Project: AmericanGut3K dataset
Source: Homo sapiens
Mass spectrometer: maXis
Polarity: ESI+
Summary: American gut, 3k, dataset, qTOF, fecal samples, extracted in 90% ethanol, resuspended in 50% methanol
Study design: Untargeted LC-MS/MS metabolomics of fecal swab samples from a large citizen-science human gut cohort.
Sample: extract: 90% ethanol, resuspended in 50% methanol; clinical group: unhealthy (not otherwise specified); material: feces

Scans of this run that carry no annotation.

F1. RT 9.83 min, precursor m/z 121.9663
```text
[121.9660] 100.0
[106.0679] 5.8
[100.9506] 3.5
```

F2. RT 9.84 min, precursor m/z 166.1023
```text
[124.0873] 100.0
[84.0406] 12.9
[148.0864] 10.0
[125.0854] 8.1
[120.0794] 5.0
```

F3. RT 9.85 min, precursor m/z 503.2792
```text
[503.2833] 100.0
[501.3341] 12.9
[501.3628] 12.3
[457.2697] 11.1
[473.1919] 9.1
[287.0492] 7.1
[437.1829] 6.6
[247.9827] 5.7
[309.2190] 5.7
[337.0023] 5.7
[385.2603] 4.6
```

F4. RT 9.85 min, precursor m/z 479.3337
```text
[98.9826] 100.0
[267.1729] 70.5
[124.9422] 63.9
[199.1733] 63.9
[421.2251] 57.3
[420.8598] 55.7
[435.3523] 47.5
[477.2620] 47.5
[438.9541] 39.3
[311.1477] 34.4
[244.8333] 32.8
[251.2388] 31.1
[283.1700] 29.5
[454.1151] 27.9
[226.1706] 26.2
[312.2963] 26.2
```

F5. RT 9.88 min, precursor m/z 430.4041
```text
[430.4076] 100.0
[95.0899] 15.2
[428.3061] 11.4
[415.1353] 11.1
[264.8867] 10.8
[119.0882] 9.8
[213.1612] 8.5
[133.1021] 7.6
[387.9858] 7.6
[287.1396] 7.3
[90.9773] 6.6
[384.9877] 6.6
[125.1110] 6.3
[177.1644] 6.3
[203.1423] 6.0
[269.1418] 5.1
[427.2961] 5.1
```

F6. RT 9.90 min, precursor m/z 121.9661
```text
[121.9650] 100.0
[103.9511] 2.6
```

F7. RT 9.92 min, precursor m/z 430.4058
```text
[430.4074] 100.0
[428.3044] 8.0
[226.9462] 5.0
[397.3894] 3.4
[227.9575] 2.8
[119.0841] 2.7
[147.1204] 2.6
[330.3136] 2.6
[361.1631] 2.6
[428.4703] 2.5
[194.1553] 2.3
[139.1527] 2.2
[155.1239] 2.2
[167.0698] 2.2
[188.1576] 2.2
[90.9765] 2.1
[133.0855] 2.1
[250.2035] 2.1
```

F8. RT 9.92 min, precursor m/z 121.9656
```text
[121.9656] 100.0
[98.9497] 2.4
```

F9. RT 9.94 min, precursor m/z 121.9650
```text
[121.9650] 100.0
[122.0956] 10.8
[121.0745] 9.4
```

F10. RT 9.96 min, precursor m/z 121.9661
```text
[121.9649] 100.0
[122.0967] 9.2
[122.0724] 5.0
```

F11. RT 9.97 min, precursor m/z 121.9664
```text
[121.9668] 100.0
[83.0652] 4.3
```

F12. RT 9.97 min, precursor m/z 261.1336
```text
[261.1305] 100.0
[90.9750] 17.6
[126.0270] 9.0
[221.0823] 5.9
[245.1015] 5.4
[158.9615] 4.7
[206.1168] 4.4
[259.2798] 4.1
```

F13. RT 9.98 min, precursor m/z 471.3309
```text
[471.3289] 100.0
[468.3309] 10.5
[469.4186] 10.0
[469.3661] 8.3
[336.9294] 6.8
[147.0177] 6.0
[345.2414] 6.0
[231.2081] 5.8
[431.4034] 5.8
[150.1351] 5.5
[431.0114] 5.5
[257.1581] 5.3
[371.2675] 5.3
[404.9707] 5.3
[305.2097] 5.0
[468.3928] 5.0
[387.2057] 4.8
[236.1091] 4.5
```

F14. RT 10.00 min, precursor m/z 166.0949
```text
[166.0963] 100.0
[124.0871] 76.2
[125.0664] 11.7
[108.0222] 4.6
[150.1241] 4.6
[123.0920] 3.2
[83.0611] 2.8
[80.9477] 2.7
```

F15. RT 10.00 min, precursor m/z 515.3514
```text
[515.3538] 100.0
[465.9979] 7.4
[380.8318] 7.1
[478.8277] 6.9
[372.7957] 6.6
[420.5137] 6.6
[513.4933] 6.6
[445.2410] 6.1
[513.3364] 6.1
[231.1276] 5.5
[313.2811] 5.5
[342.9563] 5.5
[185.8910] 5.3
[224.9628] 5.3
[380.9662] 5.3
[98.9860] 4.7
[469.3106] 4.7
[512.9611] 4.7
```

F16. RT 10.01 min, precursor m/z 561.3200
```text
[561.3212] 100.0
[559.3802] 72.7
[559.5194] 37.7
[515.3185] 20.2
[282.2833] 11.5
[411.2779] 6.8
[264.2672] 6.2
[513.3215] 5.7
[310.2562] 5.3
[546.5206] 5.2
[135.0031] 4.7
[559.3040] 4.7
[124.0852] 4.3
[359.1814] 4.3
[309.3371] 4.2
[448.9647] 4.0
[372.9482] 3.8
[279.2297] 3.7
```

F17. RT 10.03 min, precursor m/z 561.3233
```text
[561.3235] 100.0
[559.3807] 75.8
[264.2708] 21.7
[559.5181] 20.2
[515.3176] 14.9
[559.3184] 14.4
[285.1960] 10.2
[537.3815] 8.5
[265.2672] 7.6
[98.9851] 6.8
[280.2674] 6.8
[110.0591] 6.3
[310.3018] 6.3
[531.9229] 6.3
[559.2739] 6.3
[124.0872] 6.1
[518.2654] 5.6
[478.9898] 5.1
```

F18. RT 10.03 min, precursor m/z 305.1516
```text
[305.1557] 100.0
[212.2374] 15.9
[303.1465] 12.5
[259.0053] 7.5
[87.9738] 7.2
[155.9634] 6.9
[82.9433] 6.5
[91.0452] 6.2
[104.0056] 6.2
[177.1055] 5.6
[236.9936] 5.6
[266.2014] 5.3
[285.1566] 5.3
[213.1937] 5.0
```

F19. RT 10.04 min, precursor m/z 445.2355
```text
[445.2419] 100.0
[443.3289] 48.2
[443.2998] 46.1
[399.2403] 18.9
[208.9654] 9.1
[250.0640] 7.8
[320.9696] 7.5
[341.1872] 7.3
[397.2901] 7.0
[427.3524] 6.2
[254.9846] 5.4
[298.9948] 4.9
[318.9990] 4.7
[400.9483] 4.1
```

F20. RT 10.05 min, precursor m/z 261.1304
```text
[261.1304] 100.0
[218.1250] 7.7
[146.0972] 5.2
```

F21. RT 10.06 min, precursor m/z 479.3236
```text
[479.3235] 100.0
[98.9835] 12.1
[170.0375] 8.6
[311.1305] 7.8
[124.9366] 6.8
[345.0246] 6.0
[145.1005] 5.8
[90.9804] 5.3
[284.9170] 5.3
[253.2168] 5.1
[308.9509] 5.1
[174.0258] 4.5
[319.1369] 4.5
[208.0556] 4.3
[312.9433] 3.9
[410.3063] 3.9
[477.1402] 3.7
[227.2013] 3.3
```

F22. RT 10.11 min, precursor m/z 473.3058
```text
[471.3286] 100.0
[473.3093] 37.9
[79.0522] 12.8
[308.1125] 12.1
[347.0934] 10.7
[471.3848] 10.7
[267.1738] 10.0
[88.9807] 9.3
[200.1522] 9.3
[207.1348] 9.3
[216.0022] 9.0
[220.0200] 8.6
[306.9827] 8.6
[471.2914] 8.6
[218.9191] 7.9
[286.2647] 7.9
[336.9799] 7.9
[308.9734] 7.2
```

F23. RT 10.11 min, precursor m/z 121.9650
```text
[121.9658] 100.0
[103.9545] 2.1
[81.0689] 1.2
```

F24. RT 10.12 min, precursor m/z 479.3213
```text
[479.3214] 100.0
[98.9843] 15.5
[167.0670] 6.6
[143.0099] 6.1
[477.4250] 5.6
[140.9700] 5.4
[465.3947] 5.4
[273.1253] 5.2
[317.9098] 5.2
[476.2596] 5.2
[311.1369] 4.9
[312.1237] 4.7
[477.3387] 4.7
[434.9953] 4.0
```

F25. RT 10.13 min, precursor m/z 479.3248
```text
[479.3274] 100.0
[124.9385] 32.2
[438.8167] 12.7
[477.2363] 12.7
[332.8259] 8.4
[311.1283] 8.1
[300.1572] 7.5
[341.2045] 7.5
[126.0307] 7.1
[137.0607] 6.8
[292.7408] 6.5
[421.1781] 6.2
[450.1537] 6.2
[312.1398] 5.8
[352.0715] 5.2
```

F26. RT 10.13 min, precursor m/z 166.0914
```text
[124.0851] 100.0
[148.0810] 14.7
[109.0411] 7.6
[138.0675] 7.6
[147.0670] 7.3
[108.0792] 6.5
[125.0865] 6.0
[123.0783] 5.5
[147.9307] 5.2
[154.0612] 5.2
[149.0685] 4.2
```

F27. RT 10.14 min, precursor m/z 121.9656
```text
[121.9655] 100.0
[80.9409] 2.4
```

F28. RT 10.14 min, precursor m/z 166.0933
```text
[124.0858] 100.0
[125.0870] 19.4
[83.0606] 19.1
[148.0833] 10.2
```

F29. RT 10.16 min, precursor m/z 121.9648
```text
[121.9649] 100.0
[78.0334] 4.6
```

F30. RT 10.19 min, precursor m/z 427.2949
```text
[427.2999] 100.0
[216.9217] 13.8
[361.0383] 12.1
[80.9470] 10.8
[90.9750] 10.5
[425.3025] 9.8
[135.0047] 9.5
[289.0467] 9.5
[258.8913] 8.5
[233.0245] 8.2
[164.8061] 7.9
[310.8422] 7.5
[369.9813] 7.5
[226.9543] 7.2
[387.9778] 6.9
[190.9054] 6.6
[191.7942] 6.2
[411.2669] 5.9
```

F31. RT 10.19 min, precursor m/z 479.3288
```text
[479.3236] 100.0
[98.9836] 14.1
[283.1677] 12.1
[476.4421] 8.7
[476.2863] 7.7
[184.9800] 7.5
[358.9770] 6.9
[477.3018] 6.7
[436.3611] 6.4
[312.0997] 6.2
[124.9414] 5.9
[168.0340] 5.9
[226.9449] 4.6
[354.2357] 4.6
[435.3541] 4.6
[476.2451] 4.6
```

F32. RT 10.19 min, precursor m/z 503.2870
```text
[503.2828] 100.0
[457.2790] 31.3
[252.8765] 11.3
[501.3802] 11.3
[500.3685] 9.3
[226.0593] 8.2
[435.0872] 7.9
[176.0719] 7.6
[400.2360] 6.8
[435.2105] 6.5
[460.2115] 5.9
[501.3445] 5.9
[411.2686] 5.6
[308.0866] 5.4
[369.0026] 5.4
[194.1185] 5.1
[500.9894] 5.1
[501.2984] 5.1
```

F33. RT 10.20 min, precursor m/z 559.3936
```text
[515.3341] 100.0
[557.3588] 89.1
[87.0446] 60.3
[168.0458] 54.8
[556.4387] 54.8
[145.0777] 46.6
[357.9879] 46.6
[221.1304] 41.1
[545.8411] 41.1
[320.9592] 39.7
[356.1555] 39.7
[217.0920] 38.4
[222.8716] 35.6
[235.0828] 34.3
[471.2808] 34.3
[101.0612] 32.9
[133.0809] 32.9
[479.2491] 32.9
```

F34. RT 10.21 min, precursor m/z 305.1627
```text
[303.1470] 100.0
[190.0198] 65.6
[151.0105] 52.2
[101.0729] 37.8
[91.0567] 36.7
[212.2378] 33.3
[90.9761] 31.1
[152.0867] 25.5
[261.1277] 24.4
[180.0802] 23.3
[170.0258] 22.2
[258.0038] 21.1
```

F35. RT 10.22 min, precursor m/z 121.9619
```text
[121.9663] 100.0
[122.0959] 4.1
```

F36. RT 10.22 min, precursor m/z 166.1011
```text
[124.0871] 100.0
[123.0925] 6.9
[125.0834] 6.9
[83.0623] 5.3
[164.1222] 4.6
[126.0752] 4.3
[139.1142] 4.3
[85.0407] 4.1
[107.0822] 4.0
[84.0315] 3.3
```

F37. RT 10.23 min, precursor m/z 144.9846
```text
[121.9660] 100.0
[144.9819] 29.2
[131.9620] 11.0
```

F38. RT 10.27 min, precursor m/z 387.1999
```text
[387.1953] 100.0
[385.2604] 40.1
[385.2895] 26.8
[341.1913] 21.2
[321.1402] 12.6
[385.2231] 7.7
[171.9956] 7.2
[174.0657] 5.2
[317.2016] 5.2
[241.2701] 5.0
[218.9159] 4.1
[343.2034] 3.8
```

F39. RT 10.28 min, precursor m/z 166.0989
```text
[166.0981] 100.0
[124.0864] 97.0
[125.0800] 9.8
[83.0590] 7.8
[126.0634] 6.5
[90.9768] 4.3
[123.0799] 4.3
[149.0836] 4.0
```

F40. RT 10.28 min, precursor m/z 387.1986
```text
[387.1964] 100.0
[385.2637] 39.1
[251.0078] 11.7
[329.0242] 9.4
[90.9753] 9.1
[327.2346] 8.9
[330.3307] 8.0
[385.1576] 7.4
[313.1919] 6.9
[340.2327] 6.3
[342.1924] 6.3
[306.6727] 6.0
[341.1951] 5.7
[218.9178] 5.1
[307.1289] 4.9
```

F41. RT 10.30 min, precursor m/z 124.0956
```text
[83.0612] 100.0
```

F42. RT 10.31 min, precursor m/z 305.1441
```text
[91.0527] 100.0
[155.9640] 96.7
[258.0009] 85.0
[170.0340] 70.0
[171.0355] 60.0
[87.9746] 53.4
[190.0193] 53.4
[252.1068] 50.0
[257.9651] 50.0
[246.1488] 45.0
[192.0247] 43.3
[303.1777] 41.7
[168.0315] 38.3
[191.0201] 30.0
[211.1282] 30.0
[249.1019] 30.0
[170.0177] 26.7
```

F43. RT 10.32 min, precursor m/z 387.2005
```text
[387.1983] 100.0
[385.2498] 21.8
[341.1897] 15.6
[117.0903] 7.0
[385.1747] 6.6
[339.3451] 4.9
[156.9832] 4.5
[371.2214] 4.3
[172.9934] 3.9
[82.9462] 3.5
```

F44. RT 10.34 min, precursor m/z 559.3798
```text
[559.3771] 100.0
[457.2835] 16.6
[516.3220] 13.7
[492.9897] 11.8
[556.3739] 10.8
[557.3519] 9.7
[556.4131] 8.9
[179.1157] 8.7
[83.0474] 8.2
[461.0809] 7.6
[556.4620] 7.4
[557.5246] 7.4
[140.0438] 7.1
[475.0151] 7.1
[557.4909] 7.1
[158.1235] 6.8
[510.9756] 6.6
[513.3752] 6.6
```

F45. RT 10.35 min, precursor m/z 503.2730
```text
[501.3357] 100.0
[457.2792] 98.9
[437.1977] 42.5
[465.0105] 33.0
[499.1648] 30.9
[80.9457] 23.4
[316.0992] 22.3
[180.1135] 21.3
[433.0185] 21.3
[399.2340] 20.2
[456.1443] 20.2
[353.2284] 19.2
[444.3487] 19.2
[459.2822] 19.2
[271.1151] 18.1
[373.2223] 18.1
```

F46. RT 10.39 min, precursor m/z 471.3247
```text
[471.3268] 100.0
[469.4279] 13.3
[468.4032] 6.8
[469.3460] 6.1
[144.9880] 5.4
[324.1266] 4.8
[353.2614] 3.9
[410.1120] 3.9
[233.0201] 3.8
[216.9207] 3.6
[236.1235] 3.6
[267.0634] 3.6
[237.1263] 3.4
[451.4265] 3.2
[468.4580] 3.1
[469.1613] 3.1
[469.2603] 3.1
[382.1056] 2.9
```

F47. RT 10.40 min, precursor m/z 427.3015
```text
[427.2995] 100.0
[108.9901] 8.4
[158.9669] 7.6
[90.9772] 5.8
[384.2864] 5.8
[226.9527] 5.6
[359.9381] 5.1
[382.9711] 5.1
[322.8631] 4.6
[424.9734] 4.1
```

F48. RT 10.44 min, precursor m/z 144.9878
```text
[121.9656] 100.0
[131.9618] 11.4
[123.9641] 4.2
```

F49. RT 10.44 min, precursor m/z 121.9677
```text
[121.9654] 100.0
[83.0592] 3.1
```

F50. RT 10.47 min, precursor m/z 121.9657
```text
[121.9659] 100.0
[104.5709] 4.1
```

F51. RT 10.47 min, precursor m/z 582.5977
```text
[282.2784] 100.0
[537.5305] 62.9
[299.3078] 41.1
[283.2827] 40.0
[538.5364] 20.5
[281.3029] 14.1
[233.8734] 13.6
[515.3069] 10.1
[342.1931] 8.0
[494.9633] 8.0
[89.0580] 7.7
[519.3323] 7.7
[415.1801] 7.2
[415.0220] 6.7
[575.3104] 6.7
[580.5569] 6.7
[320.8611] 6.4
[90.9767] 6.1
```

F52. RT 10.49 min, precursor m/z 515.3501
```text
[515.3558] 100.0
[361.9257] 9.2
[495.1620] 8.2
[317.6787] 6.9
[369.2344] 6.4
[495.3717] 5.4
[399.2296] 5.1
[427.2676] 4.6
[311.7592] 4.3
[513.3619] 4.1
```
